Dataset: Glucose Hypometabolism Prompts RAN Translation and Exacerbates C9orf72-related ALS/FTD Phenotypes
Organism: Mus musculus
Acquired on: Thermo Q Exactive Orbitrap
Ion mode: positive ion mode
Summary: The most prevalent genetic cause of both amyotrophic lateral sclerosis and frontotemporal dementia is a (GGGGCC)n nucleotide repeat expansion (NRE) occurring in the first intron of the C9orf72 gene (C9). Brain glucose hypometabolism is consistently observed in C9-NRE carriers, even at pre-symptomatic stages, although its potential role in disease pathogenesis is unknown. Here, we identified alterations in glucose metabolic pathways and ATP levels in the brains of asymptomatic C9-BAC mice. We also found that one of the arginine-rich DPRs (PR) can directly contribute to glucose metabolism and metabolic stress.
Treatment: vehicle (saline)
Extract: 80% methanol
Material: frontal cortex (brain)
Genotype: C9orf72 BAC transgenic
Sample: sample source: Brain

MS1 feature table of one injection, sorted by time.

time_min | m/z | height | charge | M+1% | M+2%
5.13 | 588.151 | 9.4e4 | - | - | -
5.13 | 268.029 | 8.5e4 | - | - | -
5.13 | 138.091 | 8.3e4 | - | - | -
5.13 | 140.143 | 8.0e4 | - | - | -
5.13 | 135.054 | 6.7e4 | - | - | -
5.13 | 236.031 | 3.8e4 | - | - | -
5.13 | 225.168 | 3.6e4 | - | - | -
5.15 | 218.211 | 1.5e5 | - | - | -
5.15 | 200.164 | 1.1e5 | - | - | -
5.15 | 271.105 | 9.0e4 | - | - | -
5.15 | 840.249 | 8.7e4 | - | - | -
5.17 | 268.135 | 3.8e5 | - | - | -
5.17 | 542.188 | 2.3e5 | - | - | -
5.17 | 407.097 | 1.7e5 | - | - | -
5.17 | 573.146 | 8.9e4 | - | - | -
5.17 | 583.176 | 8.1e4 | - | - | -
5.17 | 144.174 | 6.1e4 | - | - | -
5.17 | 146.165 | 3.8e4 | - | - | -
5.19 | 293.102 | 1.5e5 | - | - | -
5.19 | 73.028 | 1.2e5 | - | - | -
5.19 | 133.049 | 4.7e4 | - | - | -
5.19 | 545.191 | 3.6e4 | - | - | -
5.21 | 587.149 | 3.1e5 | - | - | -
5.21 | 213.098 | 2.1e5 | - | - | -
5.21 | 350.093 | 1.9e5 | - | - | -
5.21 | 586.152 | 1.2e5 | - | - | -
5.23 | 160.061 | 1.6e5 | - | - | -
5.23 | 186.091 | 1.5e5 | - | - | -
5.23 | 236.158 | 4.7e4 | - | - | -
5.25 | 178.071 | 1.2e5 | - | - | -
5.25 | 172.116 | 9.9e4 | - | - | -
5.27 | 250.051 | 1.7e5 | - | - | -
5.27 | 113.071 | 1.7e5 | - | - | -
5.27 | 119.035 | 1.4e5 | - | - | -
5.27 | 633.167 | 1.4e5 | - | - | -
5.27 | 80.049 | 1.2e5 | - | - | -
5.27 | 192.138 | 1.0e5 | - | - | -
5.27 | 71.012 | 7.4e4 | - | - | -
5.27 | 73.027 | 4.2e4 | - | - | -
5.27 | 71.011 | 3.7e4 | - | - | -
5.27 | 76.039 | 2.5e4 | - | - | -
5.29 | 112.087 | 2.9e5 | - | - | -
5.29 | 564.170 | 1.2e5 | - | - | -
5.29 | 514.192 | 9.8e4 | - | - | -
5.29 | 190.107 | 3.9e4 | - | - | -
5.29 | 164.055 | 3.5e4 | - | - | -
5.31 | 134.117 | 3.3e5 | - | - | -
5.31 | 230.211 | 8.3e4 | - | - | -
5.31 | 194.084 | 8.1e4 | - | - | -
5.31 | 383.227 | 7.0e4 | - | - | -
5.31 | 187.123 | 6.0e4 | - | - | -
5.31 | 216.195 | 4.2e4 | - | - | -
5.33 | 270.147 | 2.5e5 | - | - | -
5.33 | 136.056 | 2.4e5 | - | - | -
5.33 | 268.152 | 1.4e5 | - | - | -
5.33 | 136.055 | 1.2e5 | - | - | -
5.33 | 461.179 | 7.6e4 | - | - | -
5.33 | 145.133 | 7.1e4 | - | - | -
5.35 | 258.109 | 1.4e5 | - | - | -
5.35 | 316.160 | 7.8e4 | - | - | -
5.35 | 174.185 | 2.4e4 | - | - | -
5.37 | 112.050 | 1.1e5 | - | - | -
5.37 | 210.087 | 8.2e4 | - | - | -
5.37 | 251.184 | 4.9e4 | - | - | -
5.39 | 136.067 | 3.6e5 | - | - | -
5.39 | 136.112 | 2.6e5 | 1 | 16 | -
5.39 | 136.068 | 1.2e5 | - | - | -
5.39 | 136.070 | 8.7e4 | - | - | -
5.39 | 127.086 | 8.3e4 | - | - | -
5.39 | 206.992 | 5.2e4 | - | - | -
5.39 | 184.133 | 4.4e4 | - | - | -
5.41 | 128.953 | 3.4e5 | - | - | -
5.41 | 347.148 | 3.3e5 | - | - | -
5.41 | 276.179 | 1.1e5 | - | - | -
5.41 | 119.035 | 1.0e5 | - | - | -
5.41 | 213.123 | 8.4e4 | - | - | -
5.41 | 448.073 | 5.7e4 | - | - | -
5.41 | 158.044 | 5.6e4 | - | - | -
5.41 | 125.090 | 4.4e4 | - | - | -
5.43 | 372.076 | 2.3e5 | - | - | -
5.43 | 266.195 | 2.1e5 | - | - | -
5.43 | 390.087 | 8.0e4 | - | - | -
5.43 | 144.101 | 6.8e4 | - | - | -
5.43 | 131.081 | 6.1e4 | - | - | -
5.43 | 301.139 | 4.4e4 | - | - | -
5.43 | 228.195 | 4.0e4 | - | - | -
5.45 | 314.091 | 1.6e5 | - | - | -
5.45 | 149.071 | 5.6e4 | - | - | -
5.45 | 169.133 | 4.9e4 | - | - | -
5.45 | 72.081 | 4.8e4 | - | - | -
5.45 | 224.128 | 3.2e4 | - | - | -
5.45 | 234.917 | 3.2e4 | - | - | -
5.47 | 381.162 | 3.7e5 | 1 | 14 | -
5.47 | 166.086 | 1.1e5 | - | - | -
5.47 | 144.927 | 8.7e4 | - | - | -
5.47 | 137.070 | 5.8e4 | - | - | -
5.47 | 494.018 | 5.1e4 | - | - | -
5.47 | 168.946 | 4.9e4 | - | - | -
5.47 | 371.166 | 4.5e4 | - | - | -
5.49 | 196.096 | 3.6e5 | 1 | 11 | -
5.49 | 270.154 | 6.6e4 | - | - | -
5.49 | 138.062 | 5.2e4 | - | - | -
5.49 | 176.139 | 4.6e4 | - | - | -
5.49 | 239.009 | 3.6e4 | - | - | -
5.49 | 290.268 | 3.1e4 | - | - | -
5.49 | 373.079 | 3.1e4 | - | - | -
5.49 | 235.117 | 3.1e4 | - | - | -
5.49 | 264.195 | 2.7e4 | - | - | -
5.49 | 187.107 | 2.7e4 | - | - | -
5.51 | 126.066 | 7.4e4 | - | - | -
5.51 | 253.128 | 4.1e4 | - | - | -
5.51 | 83.058 | 3.5e4 | - | - | -
5.51 | 274.164 | 3.2e4 | - | - | -
5.51 | 154.097 | 2.4e4 | - | - | -
5.53 | 115.072 | 5.1e4 | - | - | -
5.53 | 271.092 | 4.9e4 | - | - | -
5.53 | 147.055 | 2.5e4 | - | - | -
5.53 | 168.076 | 2.4e4 | - | - | -
5.53 | 214.179 | 2.4e4 | - | - | -
5.55 | 258.148 | 3.3e4 | - | - | -
5.55 | 206.153 | 2.8e4 | - | - | -
5.55 | 286.175 | 2.5e4 | - | - | -
5.55 | 160.097 | 2.5e4 | - | - | -
5.55 | 175.086 | 2.3e4 | - | - | -
5.55 | 112.039 | 2.3e4 | - | - | -
5.55 | 198.127 | 2.3e4 | - | - | -
5.57 | 115.086 | 9.8e4 | - | - | -
5.57 | 210.133 | 7.5e4 | - | - | -
5.57 | 188.128 | 5.3e4 | - | - | -
5.57 | 170.117 | 4.6e4 | - | - | -
5.57 | 106.045 | 4.0e4 | - | - | -
5.57 | 115.122 | 2.8e4 | - | - | -
5.59 | 74.096 | 3.5e5 | - | - | -
5.59 | 114.060 | 2.3e5 | - | - | -
5.59 | 610.182 | 5.6e4 | - | - | -
5.59 | 440.069 | 4.0e4 | - | - | -
5.59 | 218.050 | 3.7e4 | - | - | -
5.59 | 216.160 | 3.4e4 | - | - | -
5.59 | 758.218 | 2.9e4 | - | - | -
5.59 | 105.074 | 2.5e4 | - | - | -
5.59 | 191.117 | 2.5e4 | - | - | -
5.61 | 146.111 | 2.0e5 | - | - | -
5.61 | 199.122 | 9.5e4 | - | - | -
5.61 | 146.081 | 5.3e4 | - | - | -
5.61 | 203.139 | 4.9e4 | - | - | -
5.61 | 136.021 | 4.7e4 | - | - | -
5.61 | 253.060 | 4.7e4 | - | - | -
5.61 | 134.096 | 4.6e4 | - | - | -
5.61 | 252.158 | 3.9e4 | - | - | -
5.61 | 119.060 | 3.5e4 | - | - | -
5.61 | 211.126 | 3.5e4 | - | - | -
5.61 | 231.144 | 3.4e4 | - | - | -
5.61 | 207.077 | 3.2e4 | - | - | -
5.61 | 199.056 | 3.1e4 | - | - | -
5.61 | 193.133 | 2.7e4 | - | - | -
5.64 | 249.106 | 4.0e5 | 1 | 13 | -
5.64 | 152.022 | 3.0e5 | - | - | -
5.64 | 177.074 | 2.7e5 | 1 | 5 | -
5.64 | 158.030 | 8.1e4 | - | - | -
5.64 | 146.108 | 8.0e4 | - | - | -
5.64 | 163.123 | 7.3e4 | - | - | -
5.64 | 173.116 | 5.2e4 | - | - | -
5.64 | 219.012 | 3.9e4 | - | - | -
5.64 | 220.001 | 3.8e4 | - | - | -
5.64 | 104.107 | 3.7e4 | - | - | -
5.64 | 110.060 | 3.6e4 | - | - | -
5.64 | 179.117 | 3.4e4 | - | - | -
5.64 | 195.149 | 3.3e4 | - | - | -
5.64 | 137.107 | 3.2e4 | - | - | -
5.64 | 291.044 | 3.2e4 | - | - | -
5.64 | 246.148 | 3.1e4 | - | - | -
5.64 | 242.011 | 3.0e4 | - | - | -
5.64 | 154.020 | 2.9e4 | - | - | -
5.64 | 106.065 | 2.8e4 | - | - | -
5.64 | 180.146 | 2.5e4 | - | - | -
5.66 | 102.128 | 4.0e5 | - | - | -
5.66 | 178.122 | 4.0e5 | 1 | 15 | -
5.66 | 155.092 | 2.9e5 | - | - | -
5.66 | 241.227 | 1.3e5 | - | - | -
5.66 | 86.071 | 1.1e5 | - | - | -
5.66 | 254.174 | 8.4e4 | - | - | -
5.66 | 289.046 | 6.0e4 | - | - | -
5.66 | 137.070 | 4.8e4 | - | - | -
5.66 | 151.086 | 4.8e4 | - | - | -
5.66 | 215.117 | 3.8e4 | - | - | -
5.66 | 166.054 | 2.8e4 | - | - | -
5.68 | 166.072 | 2.0e5 | - | - | -
5.68 | 114.073 | 1.5e5 | - | - | -
5.68 | 148.042 | 1.1e5 | - | - | -
5.68 | 174.127 | 9.0e4 | - | - | -
5.68 | 217.014 | 7.2e4 | - | - | -
5.68 | 153.066 | 4.0e4 | - | - | -
5.68 | 438.072 | 3.5e4 | - | - | -
5.68 | 192.101 | 3.3e4 | - | - | -
5.68 | 206.027 | 2.7e4 | - | - | -
5.70 | 170.096 | 3.5e5 | 1 | 12 | -
5.70 | 87.044 | 2.3e5 | - | - | -
5.70 | 147.114 | 1.5e5 | - | - | -
5.70 | 186.091 | 1.3e5 | - | - | -
5.70 | 186.123 | 1.3e5 | - | - | -
5.70 | 173.122 | 1.1e5 | - | - | -
5.70 | 176.037 | 6.0e4 | - | - | -
5.70 | 97.076 | 4.9e4 | - | - | -
5.70 | 243.144 | 2.8e4 | - | - | -
5.70 | 183.149 | 2.7e4 | - | - | -
5.70 | 127.061 | 2.7e4 | - | - | -
5.70 | 118.065 | 2.5e4 | - | - | -
5.72 | 129.102 | 7.7e4 | - | - | -
5.72 | 222.005 | 6.5e4 | - | - | -
5.72 | 279.130 | 4.9e4 | - | - | -
5.72 | 262.981 | 2.5e4 | - | - | -
5.74 | 130.122 | 3.3e5 | 1 | 8 | -
5.77 | 248.163 | 5.0e4 | - | - | -
5.79 | 138.055 | 2.7e5 | - | - | -
5.79 | 208.096 | 1.1e5 | - | - | -
5.79 | 198.168 | 5.7e4 | - | - | -
5.79 | 129.066 | 4.6e4 | - | - | -
5.79 | 311.021 | 4.3e4 | - | - | -
5.79 | 175.111 | 4.1e4 | - | - | -
5.79 | 115.072 | 3.6e4 | - | - | -
5.79 | 162.008 | 3.4e4 | - | - | -
5.79 | 122.547 | 3.3e4 | - | - | -
5.79 | 189.138 | 2.7e4 | - | - | -
5.79 | 159.065 | 2.6e4 | - | - | -
5.81 | 366.151 | 1.2e5 | - | - | -
5.81 | 684.200 | 3.3e4 | - | - | -
5.81 | 329.004 | 2.5e4 | - | - | -
5.83 | 381.162 | 7.2e4 | - | - | -
5.83 | 218.149 | 7.2e4 | - | - | -
5.83 | 284.170 | 4.3e4 | - | - | -
5.83 | 256.139 | 3.3e4 | - | - | -
5.83 | 198.112 | 3.3e4 | - | - | -
5.83 | 100.039 | 2.4e4 | - | - | -
5.85 | 289.040 | 2.8e5 | - | - | -
5.85 | 216.170 | 2.1e5 | 1 | 12 | -
5.85 | 325.153 | 1.2e5 | - | - | -
5.85 | 146.154 | 7.9e4 | - | - | -
5.85 | 90.091 | 6.7e4 | - | - | -
5.85 | 323.137 | 5.2e4 | - | - | -
5.85 | 250.179 | 4.7e4 | - | - | -
5.85 | 153.138 | 4.4e4 | - | - | -
5.85 | 154.122 | 3.9e4 | - | - | -
5.85 | 188.106 | 3.3e4 | - | - | -
5.85 | 339.140 | 2.9e4 | - | - | -
5.85 | 157.169 | 2.6e4 | - | - | -
5.85 | 181.097 | 2.6e4 | - | - | -
5.85 | 108.044 | 2.5e4 | - | - | -
5.85 | 168.101 | 2.4e4 | - | - | -
5.85 | 241.165 | 2.4e4 | - | - | -
5.85 | 470.990 | 2.4e4 | - | - | -
5.85 | 251.113 | 2.4e4 | - | - | -
5.87 | 116.070 | 3.5e5 | 1 | 7 | -
5.87 | 134.081 | 2.9e5 | - | - | -
5.87 | 275.074 | 1.1e5 | - | - | -
5.87 | 148.112 | 1.0e5 | - | - | -
5.87 | 200.106 | 5.0e4 | - | - | -
5.87 | 349.061 | 4.3e4 | - | - | -
5.87 | 311.145 | 3.9e4 | - | - | -
5.87 | 291.048 | 3.8e4 | - | - | -
5.87 | 242.151 | 3.7e4 | - | - | -
5.87 | 159.091 | 3.5e4 | - | - | -
5.87 | 253.092 | 3.5e4 | - | - | -
5.87 | 327.066 | 3.5e4 | - | - | -
5.87 | 326.207 | 2.7e4 | - | - | -
5.89 | 479.191 | 2.4e5 | 1 | 22 | -
5.89 | 196.108 | 1.5e5 | - | - | -
5.89 | 268.088 | 1.0e5 | - | - | -
5.89 | 126.091 | 9.9e4 | - | - | -
5.89 | 204.122 | 6.9e4 | - | - | -
5.89 | 325.016 | 6.5e4 | - | - | -
5.89 | 305.013 | 5.9e4 | - | - | -
5.89 | 190.180 | 5.4e4 | - | - | -
5.89 | 310.175 | 5.3e4 | - | - | -
5.89 | 113.034 | 5.3e4 | - | - | -
5.89 | 255.133 | 4.7e4 | - | - | -
5.89 | 160.169 | 3.9e4 | - | - | -
5.89 | 94.065 | 3.9e4 | - | - | -
5.89 | 184.108 | 3.7e4 | - | - | -
5.89 | 197.100 | 3.2e4 | - | - | -
5.89 | 370.035 | 3.1e4 | - | - | -
5.89 | 366.212 | 2.7e4 | - | - | -
5.89 | 261.120 | 2.6e4 | - | - | -
5.89 | 258.094 | 2.6e4 | - | - | -
5.89 | 212.084 | 2.5e4 | - | - | -
5.89 | 129.146 | 2.3e4 | - | - | -
5.91 | 144.982 | 4.5e5 | 1 | 5 | 44
5.91 | 125.071 | 4.0e5 | 1 | 7 | -
5.91 | 148.096 | 2.2e5 | - | - | -
5.91 | 340.135 | 1.1e5 | - | - | -
5.91 | 268.131 | 9.7e4 | - | - | -
5.91 | 210.079 | 8.6e4 | - | - | -
5.91 | 519.113 | 6.9e4 | - | - | -
5.91 | 226.081 | 4.9e4 | - | - | -
5.91 | 477.175 | 4.8e4 | - | - | -
5.91 | 555.091 | 4.6e4 | - | - | -
5.91 | 194.084 | 4.1e4 | - | - | -
5.91 | 520.158 | 3.9e4 | - | - | -
5.91 | 771.161 | 3.9e4 | - | - | -
5.91 | 623.086 | 3.8e4 | - | - | -
5.91 | 157.133 | 3.2e4 | - | - | -
5.91 | 181.052 | 3.0e4 | - | - | -
5.91 | 193.094 | 3.0e4 | - | - | -
5.93 | 250.050 | 4.3e5 | 1 | 7 | 7
5.93 | 371.031 | 1.2e5 | - | - | -
5.93 | 533.109 | 1.0e5 | - | - | -
5.93 | 190.107 | 8.1e4 | - | - | -
5.93 | 167.126 | 8.0e4 | - | - | -
5.93 | 275.103 | 6.4e4 | - | - | -
5.93 | 232.061 | 5.8e4 | - | - | -
5.93 | 267.058 | 5.8e4 | - | - | -
5.93 | 357.212 | 5.4e4 | - | - | -
5.93 | 245.076 | 4.8e4 | - | - | -
5.93 | 160.096 | 4.2e4 | - | - | -
5.93 | 241.141 | 3.3e4 | - | - | -
5.93 | 147.076 | 2.8e4 | - | - | -
5.93 | 156.113 | 2.7e4 | - | - | -
5.93 | 511.128 | 2.5e4 | - | - | -
5.93 | 777.175 | 2.4e4 | - | - | -
5.93 | 170.153 | 2.3e4 | - | - | -
5.93 | 611.182 | 2.3e4 | - | - | -
5.95 | 247.110 | 1.8e5 | 1 | 14 | -
5.95 | 270.147 | 1.0e5 | - | - | -
5.95 | 478.145 | 5.5e4 | - | - | -
5.95 | 384.070 | 4.8e4 | - | - | -
5.95 | 175.119 | 3.9e4 | - | - | -
5.95 | 183.112 | 2.5e4 | - | - | -
5.95 | 160.133 | 2.4e4 | - | - | -
5.98 | 367.091 | 9.6e4 | 1 | 37 | -
5.98 | 316.186 | 3.9e4 | - | - | -
5.98 | 257.149 | 3.7e4 | - | - | -
5.98 | 290.043 | 3.5e4 | - | - | -
5.98 | 511.286 | 3.0e4 | - | - | -
5.98 | 269.149 | 2.4e4 | - | - | -
5.98 | 568.118 | 2.4e4 | - | - | -
6.00 | 189.123 | 1.9e5 | - | - | -
6.00 | 239.138 | 4.7e4 | - | - | -
6.00 | 334.142 | 4.4e4 | - | - | -
6.00 | 234.133 | 3.4e4 | - | - | -
6.00 | 345.109 | 2.9e4 | - | - | -
6.00 | 471.064 | 2.6e4 | - | - | -
6.02 | 298.114 | 5.3e4 | - | - | -
6.02 | 105.074 | 4.0e4 | - | - | -
6.02 | 132.077 | 3.8e4 | - | - | -
6.02 | 405.198 | 2.7e4 | - | - | -
6.02 | 97.039 | 2.7e4 | - | - | -
6.02 | 185.128 | 2.6e4 | - | - | -
6.02 | 140.070 | 2.6e4 | - | - | -
6.02 | 153.077 | 2.5e4 | - | - | -
6.02 | 134.117 | 2.4e4 | - | - | -
6.02 | 231.133 | 2.3e4 | - | - | -
6.04 | 138.043 | 3.0e5 | - | - | -
6.04 | 222.148 | 1.5e5 | 1 | 17 | -
6.04 | 174.112 | 5.9e4 | - | - | -
6.04 | 176.128 | 5.9e4 | - | - | -
6.04 | 89.071 | 4.4e4 | - | - | -
6.04 | 171.076 | 3.6e4 | - | - | -
6.04 | 187.107 | 3.2e4 | - | - | -
6.04 | 156.102 | 3.2e4 | - | - | -
6.04 | 312.093 | 2.9e4 | - | - | -
6.04 | 283.114 | 2.9e4 | - | - | -
6.04 | 165.138 | 2.7e4 | - | - | -
6.04 | 202.180 | 2.4e4 | - | - | -
6.06 | 215.069 | 2.3e5 | - | - | -
6.06 | 210.114 | 2.2e5 | - | - | -
6.06 | 314.087 | 2.1e5 | - | - | -
6.06 | 368.136 | 1.7e5 | 1 | 16 | -
6.06 | 189.073 | 1.2e5 | - | - | -
6.06 | 315.102 | 9.9e4 | - | - | -
6.06 | 150.055 | 7.7e4 | - | - | -
6.06 | 138.102 | 7.5e4 | - | - | -
6.06 | 414.120 | 6.5e4 | - | - | -
6.06 | 142.086 | 6.0e4 | - | - | -
6.06 | 214.073 | 5.7e4 | - | - | -
6.06 | 193.100 | 5.7e4 | - | - | -
6.06 | 314.106 | 5.6e4 | - | - | -
6.06 | 367.140 | 5.3e4 | - | - | -
6.06 | 209.117 | 5.1e4 | - | - | -
6.06 | 143.118 | 4.7e4 | - | - | -
6.06 | 265.176 | 3.3e4 | - | - | -
6.06 | 153.102 | 3.2e4 | - | - | -
6.06 | 214.145 | 2.9e4 | - | - | -
6.06 | 83.063 | 2.8e4 | - | - | -
6.06 | 319.042 | 2.7e4 | - | - | -
6.06 | 161.117 | 2.7e4 | - | - | -
6.06 | 243.170 | 2.5e4 | - | - | -
6.06 | 162.112 | 2.4e4 | - | - | -
6.06 | 393.296 | 2.4e4 | - | - | -
6.08 | 309.150 | 3.8e5 | - | - | -
6.08 | 240.108 | 3.6e5 | 1 | 10 | -
6.08 | 404.141 | 3.3e5 | 1 | 16 | -
6.08 | 121.039 | 1.7e5 | - | - | -
6.08 | 351.173 | 1.1e5 | - | - | -
6.08 | 132.065 | 1.0e5 | - | - | -
6.08 | 313.091 | 9.6e4 | - | - | -
6.08 | 293.120 | 8.3e4 | - | - | -
6.08 | 232.049 | 8.1e4 | - | - | -
6.08 | 308.154 | 5.8e4 | - | - | -
6.08 | 410.180 | 5.4e4 | - | - | -
6.08 | 413.124 | 5.2e4 | - | - | -
6.08 | 350.177 | 4.8e4 | - | - | -
